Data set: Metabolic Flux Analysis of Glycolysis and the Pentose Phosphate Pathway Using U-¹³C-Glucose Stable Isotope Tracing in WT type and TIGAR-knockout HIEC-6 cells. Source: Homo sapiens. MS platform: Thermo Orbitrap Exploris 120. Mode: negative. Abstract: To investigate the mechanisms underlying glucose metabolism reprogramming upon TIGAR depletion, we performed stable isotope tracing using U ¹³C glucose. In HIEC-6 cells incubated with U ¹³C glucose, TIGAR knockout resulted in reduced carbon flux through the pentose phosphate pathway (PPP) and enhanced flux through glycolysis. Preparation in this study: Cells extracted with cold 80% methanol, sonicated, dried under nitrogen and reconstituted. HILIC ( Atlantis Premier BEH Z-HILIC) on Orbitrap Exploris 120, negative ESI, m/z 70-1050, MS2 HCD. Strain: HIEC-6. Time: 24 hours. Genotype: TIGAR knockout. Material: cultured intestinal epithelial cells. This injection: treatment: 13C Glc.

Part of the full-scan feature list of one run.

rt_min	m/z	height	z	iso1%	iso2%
5.33	352.0232	1.0e6	1	38	13
5.33	349.0187	9.9e5	1	17	38
5.33	318.0910	9.7e5	-	-	-
5.33	243.9764	9.2e5	1	11	-
5.33	339.0696	7.5e5	1	32	-
5.33	320.0978	7.1e5	-	-	-
5.33	116.9209	5.6e5	-	-	-
5.33	248.9779	5.2e5	1	25	-
5.33	321.1012	4.9e5	-	-	-
5.33	374.0049	4.9e5	1	24	-
5.33	230.9706	4.3e5	-	-	-
5.33	163.9657	4.1e5	-	-	-
5.33	353.0322	3.8e5	-	-	-
5.33	168.9671	3.6e5	-	-	-
5.33	138.9493	3.4e5	-	-	-
5.33	322.1045	3.2e5	-	-	-
5.33	138.9686	2.6e5	-	-	-
5.33	218.9706	2.5e5	-	-	-
5.33	112.0121	2.4e5	-	-	-
5.33	543.0405	2.3e5	-	-	-
5.33	303.0835	2.3e5	-	-	-
5.33	376.1013	2.2e5	-	-	-
5.33	265.1479	2.2e5	-	-	-
5.33	156.9599	2.2e5	-	-	-
5.33	375.0143	2.2e5	-	-	-
5.33	229.9673	1.5e6	-	-	-
5.33	181.9763	1.4e6	1	10	11
5.33	169.9736	1.0e6	-	-	-
5.33	262.9846	8.1e5	1	10	-
5.33	223.0835	7.9e5	-	-	-
5.33	354.0299	6.4e5	-	-	-
5.33	371.9983	6.4e5	-	-	-
5.33	141.9877	5.6e5	-	-	-
5.33	371.0006	5.3e5	-	-	-
5.33	355.0334	5.1e5	1	38	-
5.33	170.0345	4.8e5	-	-	-
5.33	228.9607	4.8e5	1	19	-
5.33	147.0430	4.4e5	-	-	-
5.33	373.0076	4.4e5	1	29	45
5.33	211.0282	4.2e5	-	-	-
5.33	244.9739	3.9e5	-	-	-
5.33	137.9652	3.7e5	-	-	-
5.33	121.9704	3.2e5	-	-	-
5.33	323.9485	3.1e5	-	-	-
5.33	140.9560	2.4e5	-	-	-
5.33	204.9913	2.4e5	-	-	-
5.33	202.9816	2.2e5	-	-	-
5.33	85.0295	2.2e5	-	-	-
5.33	142.9442	2.1e5	-	-	-
5.33	196.8949	2.1e5	-	-	-
5.33	109.9340	2.0e5	-	-	-
5.34	202.0788	2.0e6	1	16	-
5.34	203.0866	1.7e6	-	-	-
5.34	168.9702	1.4e6	-	-	-
5.34	186.9777	1.3e6	-	-	-
5.34	215.9605	1.2e6	1	11	-
5.34	86.9543	1.1e6	-	-	-
5.34	201.9813	1.0e6	1	13	-
5.34	168.0278	1.0e6	1	10	-
5.34	193.0264	9.0e5	1	24	22
5.34	98.0247	8.9e5	-	-	-
5.34	166.9603	8.9e5	-	-	-
5.34	351.0255	8.2e5	1	34	48
5.34	203.9880	5.1e5	-	-	-
5.34	264.9913	4.9e5	-	-	-
5.34	188.9842	4.2e5	-	-	-
5.34	92.0345	3.5e5	-	-	-
5.34	85.9388	3.2e5	-	-	-
5.34	133.0143	3.2e5	-	-	-
5.34	224.0872	3.0e5	-	-	-
5.34	113.0155	2.9e5	-	-	-
5.34	342.0797	2.9e5	-	-	-
5.34	113.9263	2.9e5	-	-	-
5.34	132.9235	2.9e5	-	-	-
5.34	198.9578	2.6e5	-	-	-
5.34	203.0562	2.6e5	-	-	-
5.34	542.0424	2.3e5	-	-	-
5.34	372.9958	2.2e5	-	-	-
5.34	211.9567	2.1e5	-	-	-
5.34	372.9633	1.5e6	1	12	-
5.34	249.9846	1.4e6	-	-	-
5.34	191.0197	1.4e6	-	-	-
5.34	250.9880	7.6e5	-	-	-
5.34	187.9811	7.2e5	-	-	-
5.34	231.9740	4.9e5	-	-	-
5.34	359.0449	4.5e5	-	-	-
5.34	217.9673	4.3e5	-	-	-
5.34	209.9500	3.9e5	-	-	-
5.34	361.0516	3.6e5	-	-	-
5.34	232.9774	3.2e5	-	-	-
5.34	142.9910	2.9e5	-	-	-
5.34	376.0117	2.7e5	-	-	-
5.34	354.0357	2.3e5	-	-	-
5.34	169.9704	2.3e5	-	-	-
5.34	307.1147	2.2e5	-	-	-
5.34	430.0016	2.2e5	-	-	-
5.35	111.0088	1.1e6	-	-	-
5.35	173.0092	9.4e5	-	-	-
5.35	341.0763	4.1e5	-	-	-
5.35	273.8831	3.4e5	-	-	-
5.35	225.0905	3.2e5	-	-	-
5.35	521.9832	3.0e5	-	-	-
5.35	237.0915	2.1e5	-	-	-
5.35	363.0584	2.0e5	-	-	-
5.35	321.0024	8.3e5	-	-	-
5.35	143.9758	4.1e5	-	-	-
5.35	323.0092	3.8e5	-	-	-
5.35	178.8442	2.7e5	-	-	-
5.35	136.0437	2.5e5	-	-	-
5.35	88.0404	1.1e6	-	-	-
5.35	310.0715	1.1e6	-	-	-
5.35	135.0403	6.8e5	-	-	-
5.35	115.0037	4.3e5	-	-	-
5.35	301.0655	3.0e5	-	-	-
5.35	357.9827	2.0e5	-	-	-
5.36	125.9653	4.2e5	-	-	-
5.36	218.9422	3.5e5	-	-	-
5.36	303.0721	2.2e5	-	-	-
5.36	426.1618	3.6e5	-	-	-
5.37	249.9665	2.3e5	-	-	-
5.37	248.9689	1.1e6	1	9	24
5.37	176.8953	9.1e5	-	-	-
5.37	325.0246	2.5e5	-	-	-
5.38	236.9528	7.4e5	1	5	-
5.38	316.8901	6.3e5	1	20	9
5.38	304.9791	4.6e5	-	-	-
5.38	238.9128	3.8e5	-	-	-
5.38	199.8510	2.9e5	-	-	-
5.38	136.8917	1.4e6	-	-	-
5.38	135.8948	6.1e5	-	-	-
5.38	247.9711	5.3e5	-	-	-
5.38	225.0993	3.8e5	1	12	-
5.38	177.9031	3.6e5	-	-	-
5.39	192.9114	1.1e6	-	-	-
5.39	118.9269	3.9e5	-	-	-
5.39	240.8707	2.4e5	-	-	-
5.39	176.8953	1.0e6	-	-	-
5.39	233.0690	2.7e5	1	22	19
5.40	141.0169	1.7e6	-	-	-
5.40	117.9287	1.5e6	1	9	-
5.40	136.8917	1.4e6	-	-	-
5.40	114.9341	6.5e5	-	-	-
5.40	196.9027	5.1e5	-	-	-
5.40	263.0796	2.3e5	1	13	-
5.40	132.9002	2.5e5	-	-	-
5.42	176.8953	9.3e5	-	-	-
5.42	135.8948	5.4e5	-	-	-
5.43	99.9257	3.4e5	-	-	-
5.43	132.9002	2.7e5	-	-	-
5.44	176.8953	8.6e5	-	-	-
5.44	345.1415	2.4e5	1	16	-
5.45	118.9269	3.9e5	-	-	-
5.45	99.9257	3.3e5	-	-	-
5.45	317.9768	2.1e5	1	17	-
5.46	481.9828	2.1e5	-	-	-
5.47	191.9839	7.3e5	-	-	-
5.47	190.9860	2.7e5	-	-	-
5.47	323.1460	3.5e5	-	-	-
5.48	158.9391	1.1e6	-	-	-
5.48	188.0565	2.9e5	1	10	-
5.48	190.0632	2.9e5	1	9	-
5.48	211.9292	2.6e5	-	-	-
5.49	116.9725	3.0e5	-	-	-
5.49	117.9287	1.4e6	-	-	-
5.49	192.9114	9.6e5	-	-	-
5.49	176.0475	8.8e5	-	-	-
5.49	236.9769	4.1e5	-	-	-
5.49	73.0295	3.1e5	-	-	-
5.50	136.8917	1.5e6	-	-	-
5.50	177.0508	2.5e5	-	-	-
5.51	174.0408	9.7e5	1	13	-
5.51	178.0542	3.3e5	-	-	-
5.51	88.0404	2.5e5	-	-	-
5.51	119.0260	2.0e5	-	-	-
5.51	114.0197	2.0e5	-	-	-
5.52	99.0088	3.7e5	-	-	-
5.52	120.0294	4.9e5	-	-	-
5.53	190.9860	2.9e5	-	-	-
5.53	238.9688	2.6e5	-	-	-
5.53	216.9446	1.5e6	1	5	13
5.53	99.0088	7.3e5	-	-	-
5.53	121.0328	3.4e5	-	-	-
5.53	76.0396	2.9e5	-	-	-
5.53	198.9340	2.3e5	-	-	-
5.54	174.0165	2.3e5	-	-	-
5.54	192.9114	8.3e5	-	-	-
5.55	136.8917	1.6e6	-	-	-
5.55	158.9391	1.5e6	-	-	-
5.55	96.9696	1.1e6	-	-	-
5.55	78.9590	6.1e5	-	-	-
5.55	480.1835	5.9e5	1	16	-
5.56	179.8918	4.9e5	-	-	-
5.56	132.9002	3.6e5	-	-	-
5.56	273.9417	2.5e5	-	-	-
5.57	178.8842	1.2e6	-	-	-
5.57	636.0829	9.4e5	1	17	13
5.57	628.0561	7.7e5	1	26	13
5.57	199.8510	6.8e5	-	-	-
5.57	634.0763	6.6e5	1	45	-
5.57	111.0200	4.1e5	1	11	-
